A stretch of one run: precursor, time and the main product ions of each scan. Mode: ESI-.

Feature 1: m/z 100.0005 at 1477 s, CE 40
> 60.008	100
> 69.837	43
> 72.566	38
> 78.295	39

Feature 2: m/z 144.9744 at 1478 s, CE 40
> 68.180	88
> 70.928	85
> 76.644	79
> 79.504	73
> 115.447	100

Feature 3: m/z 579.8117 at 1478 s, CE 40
> 50.230	72
> 69.838	68
> 78.873	76
> 100.564	88
> 102.353	84
> 127.483	71
> 136.795	75
> 303.652	82
> 428.158	100
> 454.263	88

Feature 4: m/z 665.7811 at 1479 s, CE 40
> 50.546	75
> 80.537	68
> 82.765	68
> 84.444	75
> 102.420	69
> 108.390	58
> 115.446	86
> 198.065	85
> 300.441	74
> 461.780	100

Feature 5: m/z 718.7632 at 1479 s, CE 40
> 74.194	6
> 163.370	7
> 195.557	7
> 215.009	100
> 353.573	7
> 628.541	8
> 653.739	7

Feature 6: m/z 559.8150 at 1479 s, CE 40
> 133.889	7
> 215.001	100
> 271.194	6
> 275.789	7
> 287.143	6
> 333.840	7
> 461.763	9
> 489.283	7
> 559.815	16

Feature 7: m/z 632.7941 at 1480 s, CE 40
> 226.277	85
> 461.797	64
> 628.495	100

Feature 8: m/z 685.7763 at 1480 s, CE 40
> 51.024	60
> 133.890	78
> 186.994	84
> 268.025	88
> 324.901	100
> 415.660	70
> 461.753	91

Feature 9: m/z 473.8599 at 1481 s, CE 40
> 109.000	79
> 150.072	75
> 193.042	71
> 210.251	73
> 279.350	100
> 310.829	66

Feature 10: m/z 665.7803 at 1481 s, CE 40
> 103.054	69
> 187.000	68
> 226.261	100
> 279.350	67
> 413.913	66
> 438.281	77
> 511.665	70
> 536.005	82

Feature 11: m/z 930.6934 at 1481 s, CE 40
> 235.194	64
> 239.161	62
> 617.173	64
> 712.321	100
> 905.094	88

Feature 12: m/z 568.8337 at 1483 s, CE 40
> 56.570	19
> 78.374	21
> 100.566	20
> 115.448	29
> 164.239	23
> 199.642	24
> 218.451	45
> 218.477	100
> 263.395	19
> 265.560	19
> 271.286	23

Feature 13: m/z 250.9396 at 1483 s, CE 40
> 83.098	91
> 84.996	87
> 133.888	88
> 137.078	78
> 187.002	100

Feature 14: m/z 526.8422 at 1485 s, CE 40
> 66.905	71
> 186.999	79
> 226.270	88
> 461.772	100
> 519.140	75

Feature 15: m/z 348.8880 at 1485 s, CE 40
> 65.256	17
> 117.317	17
> 119.692	18
> 142.417	15
> 186.995	18
> 216.462	100
> 216.488	56
> 229.528	19
> 291.395	19
> 303.647	19
> 316.419	16

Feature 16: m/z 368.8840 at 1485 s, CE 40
> 51.827	46
> 52.276	46
> 54.008	56
> 61.096	49
> 89.416	50
> 97.029	52
> 195.747	66
> 226.271	66
> 303.591	100
> 310.594	55

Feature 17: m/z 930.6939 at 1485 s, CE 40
> 86.937	56
> 168.943	64
> 187.005	81
> 253.188	69
> 383.388	66
> 628.557	98
> 709.773	100
> 847.473	77

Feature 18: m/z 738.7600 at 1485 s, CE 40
> 122.016	63
> 437.094	71
> 516.473	68
> 569.902	71
> 571.474	70
> 709.795	100

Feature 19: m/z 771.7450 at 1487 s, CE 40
> 61.973	72
> 72.939	83
> 90.055	68
> 93.931	79
> 157.134	76
> 186.995	71
> 279.341	98
> 709.974	100

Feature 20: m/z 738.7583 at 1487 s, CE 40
> 187.008	67
> 437.049	66
> 461.781	100
> 628.512	81

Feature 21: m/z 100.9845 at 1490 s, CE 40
> 54.203	12
> 56.995	100
> 57.490	10
> 60.992	45
> 64.620	10
> 67.283	11

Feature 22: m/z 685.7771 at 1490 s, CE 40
> 60.930	79
> 75.071	68
> 79.069	64
> 103.855	70
> 279.344	100

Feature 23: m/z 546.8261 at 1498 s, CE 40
> 70.071	12
> 215.040	100
> 215.066	81
> 230.217	13
> 280.317	12
> 350.221	12
> 360.008	15
> 546.824	18

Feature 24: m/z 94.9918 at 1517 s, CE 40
> 58.971	3
> 76.969	100
> 94.992	30

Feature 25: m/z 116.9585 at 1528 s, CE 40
> 53.739	56
> 60.992	100
> 69.835	46
> 91.492	56
> 95.730	42

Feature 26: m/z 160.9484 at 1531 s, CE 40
> 60.992	100
> 72.969	26
> 75.975	20
> 98.138	19
> 133.891	21
> 136.137	19

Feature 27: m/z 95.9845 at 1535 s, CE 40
> 60.034	69
> 76.078	78
> 77.968	100
> 92.948	66

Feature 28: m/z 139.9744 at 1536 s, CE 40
> 50.870	71
> 53.128	65
> 62.678	74
> 86.736	71
> 100.564	100
> 133.888	86
> 138.312	77

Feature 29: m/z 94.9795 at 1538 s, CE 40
> 76.969	100
> 94.980	41

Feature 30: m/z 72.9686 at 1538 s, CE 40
> 51.812	100
> 58.606	78

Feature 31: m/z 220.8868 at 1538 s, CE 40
> 52.029	36
> 56.995	43
> 59.984	61
> 90.954	32
> 108.995	40
> 121.111	34
> 220.887	100

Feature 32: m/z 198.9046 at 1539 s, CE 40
> 51.934	21
> 53.900	22
> 60.992	100
> 67.023	23
> 151.953	24
> 159.095	23
> 175.996	25
> 186.993	25

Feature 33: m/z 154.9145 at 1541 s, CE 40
> 59.984	100
> 69.922	49
> 88.387	50
> 90.770	47
> 94.614	46

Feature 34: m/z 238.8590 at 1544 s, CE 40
> 58.491	37
> 64.310	34
> 73.881	39
> 83.180	38
> 100.556	38
> 104.223	34
> 114.709	33
> 115.445	33
> 221.052	100

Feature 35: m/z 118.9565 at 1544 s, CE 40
> 52.890	53
> 60.711	55
> 60.992	100
> 69.112	46
> 83.314	46
> 115.446	68

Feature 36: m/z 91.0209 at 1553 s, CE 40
> 59.612	7
> 59.966	14
> 74.990	100
> 75.961	14

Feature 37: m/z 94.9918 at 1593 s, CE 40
> 58.971	4
> 76.969	100
> 94.992	29

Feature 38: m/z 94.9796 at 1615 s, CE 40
> 58.971	5
> 76.969	100
> 94.980	46

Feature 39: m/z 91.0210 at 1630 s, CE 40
> 59.966	14
> 74.990	100
> 75.961	12

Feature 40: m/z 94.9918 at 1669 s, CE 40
> 58.971	5
> 76.969	100
> 94.992	41

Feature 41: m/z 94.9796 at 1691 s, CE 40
> 76.969	100
> 94.980	42

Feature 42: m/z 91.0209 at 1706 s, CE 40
> 59.966	12
> 74.990	100
> 75.961	24

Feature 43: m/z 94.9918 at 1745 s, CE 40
> 58.971	4
> 76.969	100
> 94.992	37

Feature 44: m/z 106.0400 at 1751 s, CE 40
> 51.832	22
> 75.811	28
> 106.040	100

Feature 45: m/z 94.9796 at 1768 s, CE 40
> 58.971	5
> 76.969	100
> 94.980	52

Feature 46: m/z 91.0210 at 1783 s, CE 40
> 59.966	17
> 74.990	100
> 75.961	22
> 91.021	10

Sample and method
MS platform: Thermo Q Exactive Orbitrap
Material: DMEM with 10% fetal bovine serum
Run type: medium control
Run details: group: VEH; chromatography: HILIC; SeQuant ZIC-pHILIC 5um polymer, 150x2.1mm
Dataset: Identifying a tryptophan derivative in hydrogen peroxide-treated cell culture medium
